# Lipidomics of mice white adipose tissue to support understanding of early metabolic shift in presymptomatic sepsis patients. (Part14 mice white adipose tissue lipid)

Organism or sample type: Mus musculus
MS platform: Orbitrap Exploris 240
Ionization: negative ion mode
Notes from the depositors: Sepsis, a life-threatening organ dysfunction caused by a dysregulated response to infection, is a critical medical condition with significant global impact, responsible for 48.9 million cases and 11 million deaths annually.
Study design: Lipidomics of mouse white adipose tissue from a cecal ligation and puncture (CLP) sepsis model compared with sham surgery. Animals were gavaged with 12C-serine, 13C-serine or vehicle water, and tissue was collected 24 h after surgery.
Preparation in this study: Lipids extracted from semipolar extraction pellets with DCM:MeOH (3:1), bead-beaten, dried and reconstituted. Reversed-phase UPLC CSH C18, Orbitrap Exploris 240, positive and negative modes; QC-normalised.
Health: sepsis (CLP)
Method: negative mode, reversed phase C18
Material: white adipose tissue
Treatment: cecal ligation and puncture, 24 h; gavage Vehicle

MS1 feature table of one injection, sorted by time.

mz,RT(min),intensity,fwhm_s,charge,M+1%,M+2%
201.071,3.26,2.8e5,3,-,-,-
370.181,3.26,2.7e5,4,-,-,-
241.946,3.26,2.3e5,5,-,-,-
342.186,3.26,2.2e5,4,-,-,-
404.092,3.26,1.9e5,5,-,-,-
341.178,3.26,1.7e5,5,-,-,-
227.494,3.26,1.6e5,5,-,-,-
271.921,3.26,1.6e5,15,-,-,-
491.090,3.27,7.5e5,3,1,31,21
256.955,3.27,7.3e5,15,-,-,-
736.519,3.27,6.5e5,3,-,-,-
242.943,3.27,5.1e5,105,-,-,-
680.382,3.27,4.6e5,4,1,52,63
229.874,3.27,4.3e5,7,-,-,-
440.889,3.27,3.7e5,20,-,-,-
671.486,3.27,3.6e5,4,1,50,-
203.074,3.27,3.3e5,4,-,-,-
508.876,3.27,2.7e5,5,-,-,-
494.106,3.27,2.1e5,31,-,-,-
365.884,3.27,2.0e5,12,-,-,-
627.267,3.27,1.9e5,3,-,-,-
522.195,3.27,1.9e5,6,-,-,-
209.834,3.27,1.9e5,30,-,-,-
492.109,3.27,1.9e5,16,-,-,-
412.123,3.27,1.6e5,5,-,-,-
221.842,3.29,6.7e5,16,-,-,-
215.868,3.29,5.6e5,16,-,-,-
493.242,3.29,4.8e5,15,-,-,-
595.101,3.29,3.9e5,3,-,-,-
596.102,3.29,2.9e5,5,1,35,-
239.903,3.29,2.2e5,7,-,-,-
225.025,3.29,1.9e5,6,-,-,-
402.095,3.29,1.7e5,5,-,-,-
629.266,3.29,1.6e5,3,-,-,-
410.125,3.29,1.5e5,5,-,-,-
219.845,3.30,8.3e5,30,-,-,-
297.047,3.30,7.1e5,4,1,20,-
734.475,3.30,3.9e5,3,-,-,-
745.117,3.30,3.9e5,3,1,63,64
573.109,3.30,3.3e5,7,1,47,-
